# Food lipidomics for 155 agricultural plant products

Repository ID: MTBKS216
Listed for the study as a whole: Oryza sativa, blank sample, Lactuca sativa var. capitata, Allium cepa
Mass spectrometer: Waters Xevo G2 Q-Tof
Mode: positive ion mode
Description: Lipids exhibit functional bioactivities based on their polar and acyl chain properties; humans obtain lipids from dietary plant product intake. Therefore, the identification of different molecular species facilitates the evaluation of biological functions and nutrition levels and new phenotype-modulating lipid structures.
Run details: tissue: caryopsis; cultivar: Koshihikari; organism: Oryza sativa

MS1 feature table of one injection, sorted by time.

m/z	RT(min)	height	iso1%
304.174	0.77	6.7e2	-
129.129	0.77	6.5e2	-
193.120	0.77	6.5e2	-
199.101	0.77	6.4e2	-
113.062	0.78	9.3e2	-
255.167	0.78	7.4e2	-
272.185	0.78	6.3e2	-
227.203	0.78	1.2e3	-
267.120	0.78	8.0e2	-
277.218	0.78	6.2e2	-
267.148	0.79	1.2e3	-
225.111	0.79	1.1e3	-
272.145	0.79	8.2e2	-
391.280	0.79	6.6e2	-
139.112	0.79	6.2e2	-
330.267	0.79	1.3e3	-
141.095	0.79	9.4e2	-
260.157	0.79	8.6e2	-
351.189	0.79	6.5e2	-
130.159	0.80	8.2e2	-
204.124	0.80	7.6e2	-
215.130	0.80	7.2e2	-
137.100	0.80	6.3e2	-
228.137	0.80	6.3e2	-
237.183	0.80	6.1e2	-
260.146	0.80	1.2e3	-
183.070	0.80	1.1e3	-
269.250	0.80	9.7e2	-
243.122	0.80	1.1e3	-
167.107	0.80	1.1e3	-
199.173	0.80	8.6e2	-
187.100	0.80	7.0e2	-
229.107	0.80	7.0e2	-
139.073	0.80	6.4e2	-
185.080	0.80	6.0e2	-
209.156	0.80	6.0e2	-
109.067	0.81	7.9e2	-
183.137	0.81	6.2e2	-
330.263	0.81	1.1e3	-
239.166	0.81	8.4e2	-
193.139	0.81	6.5e2	-
181.123	0.82	1.1e3	-
267.137	0.82	9.6e2	-
262.172	0.82	7.1e2	-
165.092	0.82	7.1e2	-
265.213	0.82	7.0e2	-
109.101	0.82	6.5e2	-
296.233	0.82	6.3e2	-
119.090	0.83	1.1e3	-
241.144	0.83	1.1e3	-
311.195	0.83	7.6e2	-
256.226	0.83	7.6e2	-
213.150	0.83	1.1e3	-
213.120	0.83	8.6e2	-
288.176	0.83	7.9e2	-
280.163	0.83	7.2e2	-
257.138	0.83	6.6e2	-
253.142	0.84	1.1e3	-
271.191	0.84	8.1e2	-
255.126	0.84	6.1e2	-
316.187	0.84	1.6e3	-
171.101	0.84	1.2e3	-
113.059	0.84	7.3e2	-
260.150	0.85	1.2e3	-
169.122	0.85	7.8e2	-
181.120	0.85	6.8e2	-
113.063	0.85	6.7e2	-
167.108	0.85	1.2e3	-
225.113	0.85	1.1e3	-
285.172	0.85	8.1e2	-
277.212	0.85	6.3e2	-
335.220	0.86	1.5e3	22
255.162	0.86	1.2e3	-
293.174	0.86	9.1e2	-
244.158	0.86	7.4e2	-
288.180	0.86	1.2e3	-
269.252	0.86	1.1e3	-
271.154	0.86	9.7e2	-
197.120	0.86	8.2e2	-
199.172	0.86	7.4e2	-
293.210	0.86	6.2e2	-
253.103	0.86	6.0e2	-
237.148	0.87	1.1e3	-
171.137	0.87	9.7e2	-
115.078	0.87	7.4e2	-
245.153	0.87	7.0e2	-
237.112	0.87	7.0e2	-
269.181	0.87	6.3e2	-
330.266	0.87	1.6e3	-
195.136	0.87	1.3e3	-
241.142	0.87	1.2e3	-
267.156	0.87	1.0e3	-
181.086	0.87	8.4e2	-
228.131	0.87	8.1e2	-
193.122	0.87	7.3e2	-
280.158	0.87	6.5e2	-
137.096	0.88	7.5e2	-
285.167	0.88	7.3e2	-
245.141	0.88	8.9e2	-
277.217	0.88	7.5e2	-
125.095	0.88	7.4e2	-
185.084	0.88	6.6e2	-
155.108	0.89	1.6e3	-
391.283	0.89	7.5e2	-
213.152	0.90	1.0e3	-
272.149	0.90	6.8e2	-
153.127	0.90	6.2e2	-
213.113	0.90	1.5e3	-
227.200	0.90	1.0e3	-
330.222	0.90	7.2e2	-
195.103	0.90	6.6e2	-
296.228	0.90	6.4e2	-
139.080	0.90	9.0e2	-
272.154	0.90	6.8e2	-
245.138	0.90	6.4e2	-
221.152	0.90	6.1e2	-
256.152	0.91	9.1e2	-
197.154	0.91	7.8e2	-
241.145	0.91	6.4e2	-
199.167	0.91	6.3e2	-
135.115	0.91	6.3e2	-
288.183	0.92	1.4e3	-
211.092	0.92	8.9e2	-
195.132	0.92	7.3e2	-
337.234	0.92	7.2e2	-
139.115	0.92	6.3e2	-
215.131	0.92	8.1e2	-
147.928	0.93	1.5e3	-
241.141	0.93	8.1e2	-
304.177	0.93	6.0e2	-
253.143	0.93	1.5e3	-
213.147	0.93	1.2e3	-
293.210	0.93	9.4e2	-
209.116	0.93	7.3e2	-
273.175	0.93	6.5e2	-
190.960	0.94	1.1e3	-
246.172	0.94	1.0e3	-
337.228	0.94	1.3e3	-
351.191	0.94	6.2e2	-
239.131	0.94	1.1e3	-
119.091	0.94	7.4e2	-
311.224	0.94	6.9e2	-
315.255	0.95	1.7e3	-
223.134	0.95	1.2e3	-
271.157	0.95	9.3e2	-
113.061	0.95	7.3e2	-
274.165	0.95	7.3e2	-
297.240	0.95	1.6e3	-
201.115	0.95	1.5e3	-
171.099	0.95	1.1e3	-
277.219	0.95	8.9e2	-
244.152	0.95	8.4e2	-
153.093	0.95	7.6e2	-
337.244	0.95	7.6e2	-
215.166	0.95	6.2e2	-
228.197	0.96	1.9e3	-
251.187	0.96	8.2e2	-
318.192	0.96	9.0e2	-
229.104	0.96	7.3e2	-
258.172	0.96	6.4e2	-
272.150	0.96	6.3e2	-
313.239	0.97	7.3e2	-
111.081	0.97	6.7e2	-
260.148	0.97	1.6e3	-
213.151	0.97	1.3e3	-
277.216	0.97	1.2e3	-
139.077	0.97	8.7e2	-
134.118	0.97	8.0e2	-
199.098	0.97	7.6e2	-
241.145	0.97	1.5e3	-
205.084	0.97	1.5e3	-
246.170	0.97	9.8e2	-
135.102	0.97	7.3e2	-
255.162	0.98	1.6e3	-
171.150	0.98	1.5e3	-
187.098	0.98	8.8e2	-
244.158	0.98	8.3e2	-
153.095	0.98	8.0e2	-
243.160	0.98	6.6e2	-
201.112	0.98	8.4e2	-
391.278	0.99	8.1e2	-
245.143	0.99	6.8e2	-
139.051	1.00	1.1e3	-
311.296	1.00	7.5e2	-
199.134	1.00	6.7e2	-
229.146	1.00	1.5e3	-
267.162	1.00	1.0e3	-
211.096	1.00	9.2e2	-
251.170	1.00	8.1e2	-
205.088	1.01	1.1e3	-
279.232	1.01	1.3e3	-
255.158	1.01	1.1e3	-
137.097	1.01	1.0e3	-
165.093	1.01	1.0e3	-
239.167	1.01	9.9e2	-
213.149	1.01	9.6e2	-
173.117	1.01	6.5e2	-
149.027	1.02	1.8e3	-
335.219	1.02	1.5e3	-
179.110	1.02	1.1e3	-
181.123	1.02	9.2e2	-
215.129	1.02	8.2e2	-
253.180	1.02	7.6e2	-
151.095	1.02	7.4e2	-
190.953	1.02	6.9e2	-
243.123	1.02	1.0e3	21
127.077	1.02	7.6e2	-
293.210	1.02	1.5e3	-
317.209	1.02	8.6e2	-
267.122	1.02	7.0e2	-
223.140	1.02	6.9e2	-
227.199	1.03	1.3e3	-
260.151	1.03	1.3e3	-
139.046	1.03	8.7e2	-
283.154	1.03	8.7e2	-
151.114	1.03	8.2e2	-
295.190	1.03	7.5e2	-
280.165	1.03	6.7e2	-
315.264	1.03	8.2e2	-
295.156	1.03	7.0e2	-
281.172	1.03	6.5e2	-
315.249	1.04	1.7e3	-
274.165	1.04	1.2e3	-
269.145	1.04	8.4e2	-
271.155	1.04	7.8e2	-
139.113	1.04	7.5e2	-
288.185	1.05	1.1e3	-
313.240	1.05	9.1e2	-
151.109	1.05	8.9e2	-
269.179	1.05	7.8e2	-
167.072	1.05	6.2e2	-
152.071	1.05	6.0e2	-
211.099	1.05	1.1e3	-
241.144	1.05	1.1e3	-
335.222	1.05	9.3e2	-
316.258	1.05	7.3e2	-
101.059	1.05	6.7e2	-
223.167	1.05	6.6e2	-
269.252	1.05	1.3e3	-
239.129	1.05	8.4e2	-
101.062	1.05	8.0e2	-
295.236	1.05	6.2e2	-
294.210	1.06	1.3e3	-
201.114	1.06	9.6e2	-
205.079	1.06	7.7e2	-
183.139	1.06	6.9e2	-
276.147	1.06	6.7e2	-
251.164	1.06	6.4e2	-
163.140	1.06	6.2e2	-
129.106	1.06	6.2e2	-
311.290	1.06	6.0e2	-
269.247	1.06	1.5e3	-
269.136	1.06	1.0e3	-
119.089	1.06	8.3e2	-
251.186	1.06	8.2e2	-
243.155	1.06	6.7e2	-
257.206	1.06	6.0e2	-
227.202	1.07	1.1e3	-
190.955	1.07	1.1e3	-
193.121	1.07	9.0e2	-
171.099	1.07	8.9e2	-
223.137	1.07	7.0e2	-
217.109	1.07	6.8e2	-
197.158	1.07	8.4e2	-
151.115	1.08	1.3e3	-
143.070	1.08	1.1e3	-
271.149	1.08	1.0e3	-
197.118	1.08	1.1e3	-
155.068	1.08	7.2e2	-
267.130	1.08	6.2e2	-
241.147	1.09	8.4e2	-
185.115	1.09	8.4e2	-
280.165	1.09	7.4e2	-
239.166	1.09	6.1e2	-
187.135	1.09	6.0e2	-
171.102	1.09	1.7e3	-
246.171	1.09	8.6e2	-
237.181	1.09	7.8e2	-
113.061	1.09	7.2e2	-
245.138	1.10	1.2e3	-
269.174	1.10	9.1e2	-
229.141	1.10	1.7e3	-
315.250	1.10	9.8e2	-
271.156	1.10	7.6e2	-
304.173	1.11	8.6e2	-
199.136	1.11	7.4e2	-
139.074	1.11	6.7e2	-
165.093	1.11	6.5e2	-
127.076	1.11	6.4e2	-
153.128	1.11	6.1e2	-
213.114	1.11	1.3e3	-
276.141	1.11	7.2e2	-
237.153	1.11	6.7e2	-
391.279	1.11	6.5e2	-
316.179	1.12	8.6e2	-
153.089	1.12	8.3e2	-
183.139	1.12	7.3e2	-
251.163	1.12	8.8e2	-
187.101	1.12	8.2e2	-
223.132	1.12	7.1e2	-
220.114	1.12	6.9e2	-
260.147	1.12	1.2e3	-
129.105	1.12	6.7e2	-
165.089	1.13	6.6e2	-
269.134	1.13	9.9e2	-
245.143	1.13	6.3e2	-
354.271	1.13	6.1e2	-
115.077	1.14	1.1e3	-
193.142	1.14	6.9e2	-
199.170	1.14	6.2e2	-
209.119	1.15	1.1e3	-
251.187	1.15	1.1e3	-
253.182	1.15	7.4e2	-
267.158	1.15	9.6e2	-
237.147	1.15	7.1e2	-
257.138	1.15	7.0e2	-
262.162	1.16	8.8e2	-
187.098	1.16	8.6e2	-
288.181	1.16	1.7e3	-
260.152	1.16	1.2e3	-
302.196	1.16	1.0e3	-
253.177	1.16	7.0e2	-
190.959	1.16	1.4e3	-
171.153	1.16	1.0e3	-
269.139	1.16	8.7e2	-
129.103	1.16	8.3e2	-
295.229	1.16	8.1e2	-
269.250	1.17	1.2e3	-
179.107	1.17	7.7e2	-
305.210	1.17	7.4e2	-
139.077	1.17	7.3e2	-
193.124	1.17	6.6e2	-
197.156	1.17	6.1e2	-
269.178	1.17	9.9e2	-
244.161	1.17	9.6e2	-
211.098	1.17	9.4e2	-
241.145	1.17	8.2e2	-
267.113	1.17	7.7e2	-
279.195	1.17	7.7e2	-
239.128	1.18	1.2e3	-
246.174	1.18	1.1e3	-
199.098	1.18	1.1e3	-
251.192	1.18	9.5e2	-
293.192	1.18	8.5e2	-
255.195	1.18	8.5e2	-
272.152	1.18	7.1e2	-
271.153	1.18	7.0e2	-
393.255	1.18	1.0e3	-
171.107	1.18	8.1e2	-
293.210	1.19	1.5e3	-
255.159	1.19	1.1e3	-
181.122	1.19	9.1e2	-
139.055	1.19	7.6e2	-
295.192	1.19	6.5e2	-
251.167	1.19	1.6e3	-
228.199	1.19	1.4e3	-
209.124	1.19	1.3e3	-
171.099	1.19	8.5e2	-
195.141	1.19	8.4e2	-
187.095	1.19	8.4e2	-
281.135	1.19	6.3e2	-
211.093	1.19	8.3e2	-
297.240	1.19	6.9e2	-
181.087	1.19	6.7e2	-
243.151	1.19	6.3e2	-
355.277	1.20	1.1e3	-
229.144	1.20	1.6e3	-
309.198	1.20	1.2e3	-
119.091	1.20	9.5e2	-
139.047	1.20	8.7e2	-
197.153	1.20	8.0e2	-
231.157	1.20	7.1e2	-
167.110	1.21	1.1e3	-
246.172	1.21	7.5e2	-
225.146	1.21	7.3e2	-
285.172	1.21	7.2e2	-
269.174	1.21	6.8e2	-
294.215	1.21	6.3e2	-
227.203	1.22	1.1e3	-
317.212	1.22	9.1e2	-
137.093	1.22	8.7e2	-
271.154	1.22	8.4e2	-
317.287	1.22	8.4e2	-
251.163	1.22	7.8e2	-
319.229	1.22	7.2e2	-
188.958	1.22	1.5e3	-
153.093	1.22	1.1e3	-
195.137	1.22	1.1e3	-
169.123	1.22	9.3e2	-
239.128	1.22	8.9e2	-
237.151	1.22	8.2e2	-
311.228	1.22	6.6e2	-
190.962	1.23	1.8e3	-
255.163	1.23	1.3e3	-
195.102	1.23	1.2e3	-
295.221	1.23	9.8e2	-
261.156	1.23	6.1e2	-
262.167	1.23	1.1e3	-
301.209	1.23	7.2e2	-
165.093	1.23	6.2e2	-
